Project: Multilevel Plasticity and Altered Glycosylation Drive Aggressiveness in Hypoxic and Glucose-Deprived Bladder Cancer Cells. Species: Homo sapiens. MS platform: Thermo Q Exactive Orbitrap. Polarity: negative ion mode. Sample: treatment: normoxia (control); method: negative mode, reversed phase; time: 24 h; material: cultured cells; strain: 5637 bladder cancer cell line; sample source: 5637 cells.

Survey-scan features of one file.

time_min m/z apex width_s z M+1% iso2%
8.51 163.8969 1.5e5 39 - - -
8.51 198.9076 1.4e5 193 - - -
8.51 554.3478 1.0e5 7 - - -
8.51 779.5652 9.2e4 162 - - -
8.51 183.0542 4.4e4 108 - - -
8.53 235.1707 1.1e5 7 - - -
8.53 592.3642 6.4e4 12 - - -
8.56 129.9905 4.5e5 110 - - -
8.56 271.2288 3.8e5 7 - - -
8.56 297.2444 3.0e5 24 1 21 -
8.56 201.8494 2.6e5 159 - - -
8.56 277.1817 1.3e5 13 - - -
8.56 203.8462 9.4e4 162 - - -
8.56 177.9027 9.1e4 40 - - -
8.56 552.3693 8.1e4 7 - - -
8.56 828.5795 7.5e4 147 1 62 -
8.56 165.8941 5.8e4 38 - - -
8.56 293.2133 5.1e4 26 - - -
8.56 791.5660 5.0e4 96 - - -
8.56 504.3116 4.5e4 8 - - -
8.56 101.0598 4.0e4 8 - - -
8.58 861.5541 5.6e4 124 - - -
8.60 222.8563 5.1e4 34 - - -
8.60 747.5231 4.0e4 69 - - -
8.62 171.9466 1.4e5 53 - - -
8.62 550.3532 7.2e4 14 - - -
8.62 343.2289 6.6e4 11 - - -
8.62 315.0411 6.5e4 9 - - -
8.62 267.1974 4.0e4 24 - - -
8.65 243.1970 1.8e5 8 - - -
8.65 168.0021 5.4e4 69 - - -
8.65 210.9838 4.8e4 135 - - -
8.65 807.5892 4.7e4 103 - - -
8.65 131.9884 4.7e4 57 - - -
8.67 197.9631 4.1e5 67 - - -
8.67 601.5184 5.8e4 58 - - -
8.69 750.5313 1.7e5 160 - - -
8.71 141.8913 5.6e4 5 - - -
8.71 257.1766 5.3e4 22 - - -
8.71 319.2289 5.3e4 11 - - -
8.74 132.9911 5.0e5 188 - - -
8.74 830.5953 3.8e5 145 1 47 -
8.74 777.5511 3.4e5 165 1 62 -
8.74 790.5626 9.8e4 126 - - -
8.74 885.5531 9.4e4 178 - - -
8.74 132.9954 7.7e4 112 - - -
8.74 852.5794 6.5e4 140 1 61 -
8.76 144.9228 5.6e5 46 - - -
8.76 329.1293 5.4e5 7 - - -
8.76 267.1586 2.0e5 5 - - -
8.76 166.9933 1.8e5 190 - - -
8.76 346.1195 1.5e5 5 - - -
8.76 313.1518 1.1e5 5 - - -
8.76 284.1488 1.0e5 5 - - -
8.76 344.1047 1.0e5 5 - - -
8.76 397.1169 9.0e4 5 - - -
8.76 318.0705 8.6e4 5 - - -
8.76 751.5336 7.8e4 129 - - -
8.76 319.1004 7.7e4 5 - - -
8.76 137.0348 4.6e4 130 - - -
8.76 100.9250 4.0e4 39 - - -
8.78 450.3005 1.5e5 8 1 36 -
8.78 205.1598 1.5e5 7 - - -
8.78 145.9231 7.7e4 37 - - -
8.78 623.3825 7.5e4 5 - - -
8.78 883.5380 7.0e4 160 - - -
8.78 158.0276 4.8e4 49 - - -
8.78 219.0513 4.4e4 145 - - -
8.78 130.0502 4.3e4 83 - - -
8.80 737.5395 1.1e5 169 - - -
8.80 257.2129 1.0e5 8 - - -
8.80 261.1504 9.6e4 5 - - -
8.80 261.1867 6.9e4 27 - - -
8.80 182.9625 5.9e4 10 - - -
8.80 580.3642 4.8e4 8 - - -
8.83 347.1726 3.2e5 5 - - -
8.83 146.9613 2.1e5 15 - - -
8.83 182.9817 1.2e5 42 - - -
8.83 248.9610 4.2e4 45 - - -
8.85 317.2131 1.0e5 5 - - -
8.87 209.9491 6.3e5 55 - - -
8.87 181.9892 2.3e5 55 - - -
8.87 229.9697 2.0e5 49 - - -
8.87 211.9468 1.0e5 50 - - -
8.87 213.9958 1.0e5 42 - - -
8.87 182.9299 7.3e4 65 - - -
8.87 103.9756 5.5e4 57 - - -
8.87 130.9964 4.2e4 11 - - -
8.87 534.3220 4.1e4 8 - - -
8.90 119.9461 3.7e5 131 - - -
8.90 568.3641 2.6e5 9 1 29 -
8.90 295.2287 1.9e5 16 1 18 -
8.90 291.1611 5.6e4 49 - - -
8.90 257.1766 4.5e4 8 - - -
8.92 321.2446 4.0e4 8 - - -
8.94 299.2600 3.4e5 9 1 23 -
8.94 101.9799 9.5e4 59 - - -
8.94 872.5662 5.1e4 87 - - -
8.94 833.6117 5.1e4 91 - - -
8.96 802.5638 3.8e5 153 1 49 -
8.96 719.5375 1.1e5 77 - - -
8.96 264.1614 9.9e4 24 - - -
8.96 182.9802 9.9e4 73 - - -
8.96 134.0465 9.3e4 221 - - -
8.96 112.9982 7.6e4 65 - - -
8.99 174.0016 2.3e5 61 - - -
8.99 103.9723 7.5e4 107 - - -
8.99 323.2602 7.1e4 8 - - -
8.99 104.9529 5.1e4 115 - - -
9.01 347.2603 1.4e5 7 - - -
9.01 270.2164 5.5e4 11 - - -
9.03 249.1502 1.9e5 7 - - -
9.03 146.9610 1.4e5 25 - - -
9.03 182.9969 8.2e4 48 - - -
9.05 738.5430 5.4e4 127 - - -
9.08 263.1660 5.6e5 7 1 19 -
9.08 258.1507 1.6e5 7 - - -
9.08 548.2988 1.1e5 7 - - -
9.08 565.2894 1.1e5 7 - - -
9.08 282.0628 8.8e4 39 - - -
9.08 344.9580 5.8e4 169 - - -
9.08 543.3069 5.5e4 5 - - -
9.08 580.2367 4.5e4 5 - - -
9.10 250.0563 2.9e5 60 - - -
9.10 720.5405 5.3e4 65 - - -
9.12 109.0510 4.3e5 134 - - -
9.12 480.3471 1.4e5 15 1 25 -
9.12 121.9432 1.3e5 130 - - -
9.14 263.2024 7.5e4 10 - - -
9.17 333.2214 5.4e4 12 - - -
9.19 225.1863 1.8e5 11 - - -
9.21 118.9174 5.9e5 57 - - -
9.21 213.1861 2.6e5 8 - - -
9.21 585.3543 2.4e5 8 1 25 -
9.21 558.3351 1.1e5 10 - - -
9.21 186.1134 1.0e5 5 - - -
9.21 249.1866 7.7e4 14 - - -
9.21 218.8767 4.8e4 57 - - -
9.21 189.8615 4.6e4 20 - - -
9.21 560.3320 4.1e4 5 - - -
9.23 182.0681 2.7e5 124 - - -
9.23 243.8999 2.4e5 78 - - -
9.23 136.0621 2.0e5 127 - - -
9.23 345.2445 9.6e4 5 - - -
9.23 245.8953 8.8e4 80 - - -
9.23 216.8809 7.8e4 52 - - -
9.23 377.2741 6.6e4 129 - - -
9.23 190.8427 5.7e4 37 - - -
9.23 112.9804 5.6e4 19 - - -
9.23 251.1331 5.6e4 15 - - -
9.23 192.8402 5.1e4 33 - - -
9.23 636.3519 4.5e4 5 - - -
9.23 346.9553 4.1e4 75 - - -
9.26 816.5798 4.4e4 71 - - -
9.28 106.0401 5.0e4 110 - - -
9.30 271.1924 1.7e5 10 - - -
9.30 257.2129 1.0e5 11 - - -
9.30 360.9711 6.2e4 148 - - -
9.33 358.9737 1.0e5 152 - - -
9.33 182.9815 8.2e4 8 - - -
9.33 506.3263 7.8e4 10 - - -
9.33 112.9800 6.0e4 23 - - -
9.33 394.9321 5.6e4 56 - - -
9.35 356.9768 7.0e4 140 - - -
9.35 211.1339 4.5e4 72 - - -
9.35 562.3531 4.4e4 7 - - -
9.37 171.8311 5.9e5 59 - - -
9.37 257.8199 5.3e5 22 - - -
9.37 255.8228 4.9e5 23 - - -
9.37 269.2130 3.3e5 7 1 18 -
9.37 259.8170 1.5e5 26 - - -
9.37 157.0112 7.1e4 111 - - -
9.37 213.8795 6.2e4 31 - - -
9.37 176.8745 5.8e4 44 - - -
9.37 283.2288 5.6e4 64 - - -
9.37 219.8456 5.2e4 20 - - -
9.39 173.8286 1.4e5 71 - - -
9.39 201.9060 1.2e5 68 - - -
9.39 154.8681 7.4e4 41 - - -
9.39 157.8622 6.3e4 44 - - -
9.42 155.8651 3.8e5 48 - - -
9.42 183.0037 1.1e5 73 - - -
9.44 271.2287 5.6e5 7 1 16 -
9.44 392.9350 6.6e4 54 - - -
9.44 198.8083 5.1e4 22 - - -
9.44 224.8271 4.6e4 33 - - -
9.44 196.8111 4.0e4 26 - - -
9.46 774.5320 5.5e4 103 - - -
9.48 319.2288 3.7e5 7 1 20 -
9.48 201.8020 2.0e5 31 - - -
9.48 182.9815 8.1e4 15 - - -
9.48 594.3798 7.2e4 10 - - -
9.48 382.2246 6.1e4 7 - - -
9.48 549.2943 4.6e4 5 - - -
9.51 153.8680 5.8e5 46 - - -
9.51 193.8155 1.0e5 30 - - -
9.51 146.9748 5.4e4 30 - - -
9.51 222.8301 4.8e4 35 - - -
9.51 185.0815 4.5e4 139 - - -
9.51 116.9348 4.3e4 38 - - -
9.53 294.9831 5.7e4 183 - - -
9.53 284.2684 4.5e4 123 - - -
9.55 156.8654 6.3e4 44 - - -
9.55 92.0244 4.1e4 108 - - -
9.58 297.2444 4.1e5 22 1 20 -
9.58 251.2023 2.4e5 7 - - -
9.58 529.2824 2.3e5 5 - - -
9.58 275.1662 1.2e5 16 - - -
9.58 183.0003 9.3e4 27 - - -
9.58 765.5614 9.0e4 145 - - -
9.58 109.0398 5.6e4 106 - - -
9.60 447.2768 2.6e5 8 - - -
9.62 406.9505 8.5e4 45 - - -
9.64 810.5684 6.2e4 131 - - -
9.67 293.1411 4.2e4 70 - - -
9.67 766.5725 4.1e4 110 - - -
9.69 373.2608 2.2e5 5 - - -
9.69 112.9805 6.0e4 30 - - -
9.69 134.8884 5.5e4 19 - - -
9.69 370.9923 5.4e4 126 - - -
9.71 369.2060 1.1e5 4 - - -
9.71 182.9801 1.0e5 92 - - -
9.71 285.2080 5.8e4 8 - - -
9.71 125.8989 4.1e4 18 - - -
9.73 182.9853 2.0e5 16 - - -
9.73 182.9738 9.9e4 66 - - -
9.73 112.9981 7.8e4 68 - - -
9.73 374.9864 6.2e4 128 - - -
9.76 423.2768 2.7e5 10 - - -
9.76 372.9894 9.2e4 96 - - -
9.76 182.9966 7.5e4 22 - - -
9.78 239.2021 1.2e5 10 - - -
9.80 408.9476 7.2e4 41 - - -
9.80 133.0133 5.5e4 68 - - -
9.83 277.1817 2.0e5 14 1 18 -
9.83 182.9816 9.5e4 12 - - -
9.83 745.5538 8.6e4 38 - - -
9.83 404.9534 5.0e4 31 - - -
9.85 552.3690 1.1e5 12 1 39 -
9.87 576.3344 1.3e5 10 1 30 -
9.87 554.3851 4.7e4 15 - - -
9.89 277.2180 5.9e5 7 1 21 -
9.94 239.0601 5.4e5 7 - - -
9.94 165.0404 2.2e5 8 - - -
9.94 223.0286 1.3e5 7 - - -
9.94 334.2247 1.1e5 8 - - -
9.94 182.9817 1.0e5 38 - - -
9.94 356.2067 8.1e4 7 - - -
9.94 455.2257 7.0e4 10 - - -
9.94 307.2054 6.9e4 8 - - -
9.94 240.0596 6.8e4 8 - - -
9.94 339.2164 5.7e4 10 - - -
9.94 118.8988 5.1e4 70 - - -
9.96 295.1899 2.5e5 8 - - -
9.96 371.1544 4.4e4 5 - - -
9.98 323.1905 1.8e5 5 - - -
9.98 312.1803 1.8e5 9 - - -
9.98 159.9387 6.0e4 77 - - -
9.98 103.0027 4.0e4 55 - - -
10.03 150.0666 1.4e5 182 - - -
10.03 285.2443 7.5e4 7 - - -
10.03 281.2494 6.1e4 134 - - -
10.05 187.0134 5.3e5 131 - - -
10.07 134.8849 1.0e5 34 - - -
10.07 602.3501 7.1e4 5 - - -
10.10 395.2216 3.2e5 5 - - -
10.10 160.9350 2.4e5 77 - - -
10.10 423.2224 1.5e5 5 - - -
10.10 385.1928 8.9e4 5 - - -
10.10 265.2180 7.2e4 7 - - -
10.10 112.9805 6.3e4 24 - - -
10.12 412.2117 3.3e5 5 - - -
10.12 511.2302 2.5e5 5 - - -
10.12 182.9965 7.6e4 16 - - -
10.14 285.0088 5.9e4 90 - - -
10.14 218.1035 5.3e4 85 - - -
10.19 128.9961 2.1e5 137 - - -
10.19 338.1960 1.2e5 5 - - -
10.19 321.2057 1.2e5 5 - - -
10.19 349.2062 1.1e5 9 - - -
10.19 437.2145 6.5e4 9 - - -
10.21 297.2443 4.4e5 12 1 22 -
10.21 117.0199 1.1e5 65 - - -
10.21 425.2923 6.8e4 5 - - -
10.21 145.9946 5.1e4 23 - - -
10.23 365.2474 3.0e5 4 - - -
10.23 301.2182 2.3e5 8 - - -
10.23 367.2443 1.0e5 4 - - -
10.23 112.9805 7.0e4 31 - - -
10.23 360.2402 4.7e4 13 - - -
10.28 698.2891 5.9e5 5 1 38 -
10.28 487.2303 2.5e5 5 - - -
10.28 388.2119 2.1e5 5 - - -
10.28 371.2214 1.8e5 5 - - -
10.28 399.2219 1.4e5 5 - - -
10.28 341.2076 1.2e5 5 - - -
10.28 134.8885 1.1e5 28 - - -
10.28 172.0024 7.2e4 71 - - -
10.28 125.8993 6.3e4 18 - - -
10.30 681.2986 5.5e5 5 1 40 -
10.30 339.2104 3.0e5 5 - - -
10.32 134.8765 7.1e4 17 - - -
10.32 348.9750 4.1e4 89 - - -
10.34 241.2177 6.0e5 7 1 15 -
10.34 136.8975 1.0e5 30 - - -
10.36 299.2236 2.5e5 7 1 18 -
10.36 273.0211 8.3e4 36 - - -
10.36 501.9461 4.7e4 35 - - -
10.39 182.9967 7.1e4 28 - - -
10.39 169.8770 6.3e4 44 - - -
10.41 365.2264 2.0e5 4 - - -
10.41 134.9110 5.6e4 35 - - -
10.43 172.0392 6.0e5 52 1 6 34
10.43 391.2635 1.8e5 5 - - -
10.43 134.8887 1.6e5 15 - - -
10.43 134.9036 1.6e5 12 - - -
10.43 230.1401 1.5e5 101 - - -
10.43 299.1984 8.9e4 73 - - -
10.43 112.9803 6.8e4 24 - - -
10.43 325.2393 5.6e4 9 - - -
10.43 200.8589 4.7e4 32 - - -
10.43 467.9846 4.4e4 28 - - -
10.45 401.2921 2.4e5 7 - - -
10.45 134.8519 7.7e4 62 - - -
10.45 199.0136 6.5e4 159 - - -
10.45 443.2777 5.7e4 120 - - -
10.45 178.9935 4.2e4 81 - - -
10.48 291.2338 2.8e5 5 - - -
10.48 225.0358 2.5e5 56 - - -
10.48 307.9948 7.6e4 86 - - -
10.48 134.9367 5.3e4 19 - - -
10.48 465.9875 4.5e4 27 - - -
10.50 366.9856 1.1e5 97 - - -
10.50 499.9490 5.8e4 27 - - -
10.50 255.0103 4.0e4 46 - - -
10.50 113.0175 4.0e4 8 - - -
10.52 313.2758 1.7e5 5 - - -
10.54 285.2443 1.1e5 9 - - -
10.54 347.0132 7.1e4 8 - - -
10.54 535.9070 4.5e4 39 - - -
10.56 161.0575 6.0e4 92 - - -
10.59 299.2600 1.0e5 7 - - -
10.63 391.2633 4.5e5 5 - - -
10.63 393.2600 1.6e5 5 1 34 -
10.63 362.1946 4.9e4 62 - - -
10.65 578.3500 4.0e5 4 - - -
10.65 551.3310 1.1e5 5 - - -
10.65 112.9920 1.0e5 9 - - -
10.68 125.8992 9.4e4 29 - - -
10.70 313.2394 1.1e5 9 - - -
10.70 268.0059 4.7e4 35 - - -
10.74 242.1766 1.7e5 5 - - -
10.74 134.9017 1.3e5 12 - - -
10.74 146.0186 9.8e4 26 - - -
10.74 116.9345 4.5e4 48 - - -
10.81 577.3465 1.6e5 7 - - -
10.81 134.8773 4.6e4 11 - - -
10.81 118.0105 4.3e4 7 - - -
10.83 178.8149 6.9e4 37 - - -
10.83 247.9891 4.9e4 21 - - -
10.83 146.9712 4.6e4 16 - - -
10.85 365.0742 1.1e5 7 - - -
10.85 334.2065 7.8e4 7 - - -
10.85 178.9769 7.0e4 67 - - -
10.85 301.0947 5.2e4 7 - - -
10.85 176.8169 4.5e4 25 - - -
10.85 183.0038 4.3e4 7 - - -
10.85 115.9127 4.0e4 29 - - -
10.88 142.9232 5.8e5 24 - - -
10.88 350.1265 2.9e5 9 - - -
10.88 402.2192 7.2e4 7 - - -
10.88 313.0794 4.2e4 7 - - -
10.90 242.1766 2.6e5 7 - - -
10.90 79.9559 5.7e4 17 - - -
10.90 115.9264 4.2e4 21 - - -
10.92 134.9017 1.9e5 27 - - -
10.92 112.9907 1.6e5 34 - - -
10.92 293.2496 1.3e5 12 - - -
10.92 112.9800 9.9e4 31 - - -
10.92 158.9866 6.0e4 22 - - -
10.92 309.1540 5.8e4 28 - - -
10.92 378.9854 4.4e4 27 - - -
10.94 146.0030 8.2e4 28 - - -
10.94 116.9310 5.6e4 33 - - -
10.94 150.0415 4.0e4 65 - - -
10.96 125.8993 1.2e5 17 - - -
10.96 146.0040 1.1e5 22 - - -
10.96 128.9960 8.6e4 17 - - -
10.96 116.9336 7.6e4 51 - - -
10.96 200.0325 5.9e4 27 - - -
10.96 146.9744 5.3e4 39 - - -
10.96 130.9434 5.0e4 27 - - -
10.99 98.6151 9.1e4 9 - - -
10.99 113.0165 6.9e4 53 - - -
10.99 98.6139 5.1e4 10 - - -
10.99 133.9229 4.6e4 26 - - -
10.99 236.9886 4.5e4 25 - - -
11.01 100.9326 5.4e5 44 - - -
11.01 162.9132 5.0e5 34 1 11 -
11.01 235.9885 4.8e5 37 - - -
